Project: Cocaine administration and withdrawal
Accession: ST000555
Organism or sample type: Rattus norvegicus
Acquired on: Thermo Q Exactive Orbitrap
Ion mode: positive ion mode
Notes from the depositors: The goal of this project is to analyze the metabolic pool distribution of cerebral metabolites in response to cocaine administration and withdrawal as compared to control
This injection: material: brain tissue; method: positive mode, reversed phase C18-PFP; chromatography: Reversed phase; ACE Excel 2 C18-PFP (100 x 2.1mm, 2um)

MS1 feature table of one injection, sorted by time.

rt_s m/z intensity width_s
30 154.8 8.5e4 3
32 308.3 8.0e4 3
32 559.0 3.6e4 1
32 231.1 3.5e4 4
32 246.8 1.1e5 4
32 129.2 4.9e4 5
32 473.3 4.2e4 3
32 348.3 3.0e4 5
32 652.2 3.0e4 2
32 402.6 7.7e4 3
32 400.6 7.4e4 3
32 248.0 5.6e4 4
32 515.6 5.6e4 3
32 467.0 4.4e4 3
32 468.8 3.9e4 2
32 288.0 3.8e4 3
32 429.9 3.7e4 3
32 629.7 3.5e4 1
32 465.2 3.5e4 3
32 529.5 3.5e4 2
32 250.1 3.4e4 3
32 482.8 3.4e4 1
33 89.2 1.4e5 3
33 304.4 1.2e5 2
33 400.3 1.0e5 4
33 120.3 6.8e4 4
33 235.8 6.0e4 3
33 305.9 5.5e4 4
33 204.2 3.8e4 5
33 571.8 3.8e4 3
33 409.3 3.7e4 4
33 602.0 3.5e4 7
33 468.2 3.5e4 3
33 614.2 3.3e4 3
33 423.2 3.2e4 3
33 422.1 3.0e4 3
33 248.9 7.9e4 3
33 514.1 5.6e4 3
33 415.4 5.2e4 4
33 184.2 5.0e4 3
33 424.1 4.6e4 3
33 399.9 4.5e4 5
33 255.0 3.6e4 4
33 417.7 3.6e4 3
33 538.9 3.5e4 7
33 333.6 3.0e4 3
33 445.2 3.0e4 4
34 164.2 8.2e4 3
34 194.8 8.0e4 3
34 161.1 7.2e4 4
34 251.1 6.3e4 3
34 403.7 5.7e4 4
34 286.7 4.7e4 3
34 444.4 4.7e4 5
34 585.1 4.5e4 3
34 536.9 4.1e4 5
34 484.1 4.0e4 2
34 558.0 3.7e4 8
34 431.4 3.7e4 3
34 331.9 3.7e4 3
34 86.2 3.4e4 3
34 522.8 3.4e4 3
34 485.9 3.4e4 4
34 332.7 3.3e4 4
34 501.1 3.3e4 5
34 564.1 3.3e4 4
34 217.1 6.0e4 4
34 414.3 4.7e4 4
34 265.1 4.5e4 4
34 567.5 4.1e4 4
35 215.1 1.1e5 2
35 300.9 7.0e4 2
35 513.0 6.0e4 4
35 303.0 4.3e4 4
35 428.0 4.2e4 4
35 628.0 3.7e4 4
35 318.8 3.3e4 3
35 183.1 8.1e4 3
35 298.3 4.1e4 2
35 237.0 4.0e4 5
35 173.2 3.7e4 5
35 320.9 3.6e4 3
35 115.2 3.4e4 3
36 171.0 7.2e4 5
36 540.8 4.7e4 2
36 524.7 4.4e4 3
36 608.6 4.3e4 4
36 640.7 4.3e4 3
36 964.5 3.9e4 2
36 472.8 3.8e4 5
36 930.0 3.4e4 4
36 682.6 5.8e4 2
36 562.2 5.6e4 2
36 458.9 4.9e4 3
36 673.0 4.5e4 5
36 957.5 4.2e4 7
36 556.9 4.1e4 2
36 854.7 3.4e4 6
36 730.5 6.5e4 4
36 580.8 5.2e4 2
36 648.7 4.7e4 3
36 626.8 4.5e4 2
36 531.0 4.4e4 3
36 630.1 4.4e4 2
36 800.2 3.9e4 7
36 829.4 3.6e4 5
36 293.0 3.5e4 2
36 975.0 3.4e4 3
36 639.6 3.3e4 3
36 80.3 3.3e4 3
36 710.7 3.2e4 4
36 771.8 3.0e4 5
37 594.7 1.2e5 3
37 714.6 1.1e5 2
37 478.8 1.1e5 3
37 223.1 9.6e4 2
37 546.8 8.9e4 2
37 678.7 8.8e4 2
37 610.8 7.4e4 3
37 671.7 6.7e4 4
37 374.9 6.5e4 2
37 782.4 6.3e4 3
37 564.8 5.8e4 3
37 694.7 5.4e4 3
37 850.5 4.8e4 1
37 598.7 4.6e4 5
37 480.7 4.5e4 5
37 626.3 4.0e4 3
37 821.7 4.0e4 4
37 778.4 4.0e4 3
37 591.4 3.9e4 4
37 706.6 3.8e4 3
37 544.8 3.7e4 2
37 807.6 3.7e4 3
37 780.8 3.5e4 4
37 589.0 3.5e4 4
37 732.7 3.3e4 4
37 891.6 3.2e4 3
37 674.1 3.2e4 4
37 868.6 3.2e4 4
37 410.7 1.4e5 2
37 442.9 1.3e5 2
37 662.7 1.3e5 3
37 646.7 1.2e5 3
37 562.6 1.1e5 2
37 526.6 1.0e5 3
37 698.6 9.1e4 2
37 630.7 8.1e4 2
37 394.8 7.7e4 3
37 528.6 7.5e4 3
37 193.1 7.2e4 2
37 746.5 7.1e4 4
37 716.6 6.9e4 1
37 696.9 6.6e4 3
37 496.6 6.3e4 3
37 535.8 6.1e4 2
37 300.0 6.1e4 2
37 614.7 6.0e4 3
37 596.8 5.9e4 2
37 612.8 5.8e4 3
37 109.1 5.8e4 3
37 519.9 5.7e4 3
37 587.9 5.6e4 2
37 664.6 5.5e4 3
37 85.1 5.5e4 3
37 462.8 5.5e4 3
37 979.6 5.3e4 3
37 435.9 5.3e4 3
37 748.6 5.1e4 4
37 808.6 5.0e4 4
37 542.9 4.7e4 6
37 344.7 4.7e4 3
37 384.0 4.7e4 2
37 444.8 4.6e4 3
37 690.6 4.6e4 4
37 843.0 4.6e4 4
37 755.6 4.3e4 3
37 503.8 4.2e4 3
37 656.2 4.1e4 5
37 958.5 4.1e4 4
37 665.8 3.9e4 3
37 661.8 3.8e4 2
37 361.0 3.7e4 2
37 757.0 3.5e4 3
37 984.6 3.4e4 4
37 845.2 3.3e4 3
37 826.0 3.3e4 2
37 837.0 3.2e4 2
37 189.2 1.5e5 3
37 232.1 1.1e5 2
37 604.5 9.3e4 2
37 908.6 8.8e4 1
37 159.1 8.5e4 3
37 687.8 7.7e4 4
37 451.8 7.3e4 1
37 635.9 7.2e4 2
37 467.7 7.0e4 3
37 842.5 6.8e4 2
37 862.0 6.5e4 2
37 552.0 6.3e4 3
37 897.9 6.2e4 3
37 654.7 6.1e4 4
37 846.1 6.0e4 3
37 809.4 6.0e4 3
37 677.7 5.9e4 2
37 975.9 5.9e4 3
37 784.4 5.7e4 3
37 621.0 5.7e4 4
37 681.7 5.6e4 3
37 991.1 5.6e4 4
37 924.8 5.5e4 4
37 704.5 5.5e4 1
37 708.9 5.5e4 3
37 609.8 5.4e4 5
37 680.7 5.4e4 4
37 766.6 5.3e4 3
37 637.6 5.2e4 4
37 651.6 5.2e4 3
37 702.5 5.2e4 2
37 955.7 5.1e4 3
37 877.6 5.1e4 2
37 876.5 5.0e4 3
37 597.7 5.0e4 4
37 979.1 4.9e4 4
37 284.1 4.9e4 3
37 712.8 4.9e4 4
37 676.5 4.9e4 5
37 567.9 4.8e4 2
37 227.1 4.8e4 3
37 568.9 4.7e4 3
37 518.9 4.6e4 3
37 864.1 4.6e4 5
37 561.3 4.6e4 3
37 737.0 4.6e4 3
37 572.0 4.5e4 3
37 764.5 4.5e4 3
37 558.7 4.4e4 1
37 870.8 4.4e4 4
37 694.0 4.3e4 2
37 857.1 4.2e4 3
37 982.1 4.2e4 5
37 621.9 4.2e4 3
37 521.0 4.2e4 4
37 600.9 4.2e4 3
37 919.4 4.1e4 4
37 530.2 4.1e4 7
37 627.6 4.1e4 3
37 796.8 4.1e4 3
37 636.6 4.0e4 7
37 816.9 4.0e4 4
37 378.8 4.0e4 2
37 613.7 4.0e4 7
37 521.9 3.9e4 3
37 892.3 3.9e4 3
37 616.9 3.9e4 5
37 675.8 3.9e4 1
37 803.6 3.7e4 3
37 744.1 3.7e4 3
37 487.9 3.7e4 2
37 799.8 3.7e4 2
37 605.2 3.7e4 1
37 584.8 3.7e4 2
37 928.4 3.6e4 3
37 316.0 3.5e4 5
37 838.8 3.4e4 4
37 573.8 3.3e4 3
37 455.3 3.3e4 3
37 723.9 3.3e4 3
38 100.1 1.5e5 1
38 905.9 1.2e5 1
38 826.8 1.2e5 1
38 969.8 1.1e5 1
38 280.8 1.0e5 2
38 983.1 1.0e5 1
38 955.4 9.8e4 2
38 296.9 9.0e4 1
38 886.0 9.0e4 1
38 895.4 9.0e4 2
38 631.9 8.8e4 2
38 872.1 8.8e4 2
38 816.4 8.6e4 3
38 589.9 8.5e4 2
38 311.0 8.3e4 3
38 940.1 8.0e4 1
38 859.6 7.9e4 2
38 851.7 7.9e4 2
38 941.1 7.9e4 2
38 798.0 7.8e4 1
38 779.2 7.8e4 3
38 967.8 7.8e4 1
38 840.9 7.6e4 3
38 920.0 7.6e4 3
38 888.9 7.4e4 3
38 926.8 7.3e4 3
38 553.9 7.3e4 3
38 505.8 7.2e4 2
38 750.7 7.1e4 3
38 745.4 7.0e4 4
38 717.6 7.0e4 4
38 996.0 7.0e4 2
38 831.8 6.9e4 2
38 932.6 6.8e4 1
38 775.8 6.8e4 1
38 634.9 6.6e4 4
38 954.2 6.6e4 4
38 934.6 6.5e4 3
38 582.7 6.5e4 3
38 586.0 6.5e4 1
38 757.8 6.4e4 2
38 830.4 6.4e4 3
38 652.6 6.4e4 3
38 773.9 6.3e4 5
38 715.6 6.3e4 2
38 581.8 6.3e4 3
38 632.8 6.3e4 4
38 944.6 6.3e4 4
38 964.3 6.2e4 3
38 691.5 6.2e4 7
38 864.9 6.2e4 1
38 903.0 6.2e4 1
38 833.7 6.2e4 3
38 811.3 6.2e4 2
38 880.4 6.1e4 4
38 887.8 6.1e4 3
38 683.6 6.1e4 4
38 910.4 6.1e4 3
38 783.3 6.1e4 3
38 692.5 6.1e4 3
38 849.6 6.0e4 2
38 689.8 6.0e4 3
38 878.6 6.0e4 2
38 874.5 6.0e4 3
38 856.7 5.8e4 3
38 719.9 5.8e4 3
38 918.8 5.8e4 3
38 848.6 5.7e4 3
38 762.4 5.7e4 3
38 608.0 5.7e4 4
38 203.1 5.6e4 3
38 790.3 5.5e4 3
38 741.7 5.4e4 4
38 916.8 5.4e4 3
38 555.6 5.4e4 3
38 795.3 5.4e4 3
38 641.6 5.4e4 2
38 730.1 5.4e4 2
38 785.6 5.4e4 3
38 897.5 5.3e4 5
38 947.0 5.3e4 3
38 522.9 5.2e4 2
38 801.6 5.2e4 1
38 986.4 5.2e4 4
38 667.7 5.2e4 3
38 893.4 5.2e4 3
38 734.9 5.2e4 3
38 767.8 5.1e4 3
38 911.8 5.1e4 3
38 448.4 5.0e4 2
38 550.2 5.0e4 7
38 769.0 5.0e4 1
38 912.6 5.0e4 3
38 645.2 4.9e4 3
38 813.9 4.9e4 5
38 772.9 4.9e4 4
38 815.5 4.8e4 3
38 628.6 4.8e4 3
38 640.3 4.7e4 2
38 740.1 4.7e4 3
38 794.2 4.7e4 2
38 600.0 4.7e4 6
38 507.0 4.7e4 2
38 606.9 4.7e4 3
38 740.6 4.6e4 4
38 869.8 4.6e4 4
38 764.1 4.6e4 3
38 622.8 4.5e4 3
38 731.6 4.4e4 3
38 792.6 4.4e4 5
38 575.5 4.4e4 2
38 650.8 4.3e4 3
38 950.8 4.3e4 4
38 587.0 4.2e4 7
38 674.9 4.2e4 2
38 882.2 4.1e4 3
38 474.8 4.1e4 5
38 963.3 4.1e4 5
38 915.9 4.0e4 4
38 904.8 4.0e4 4
38 685.8 4.0e4 5
38 543.6 4.0e4 5
38 649.7 3.9e4 3
38 974.4 3.9e4 3
38 701.6 3.7e4 4
38 504.8 3.7e4 3
38 655.1 3.7e4 2
38 437.9 3.6e4 3
38 931.3 3.5e4 3
38 458.1 3.4e4 3
38 901.1 3.3e4 6
38 711.2 3.2e4 6
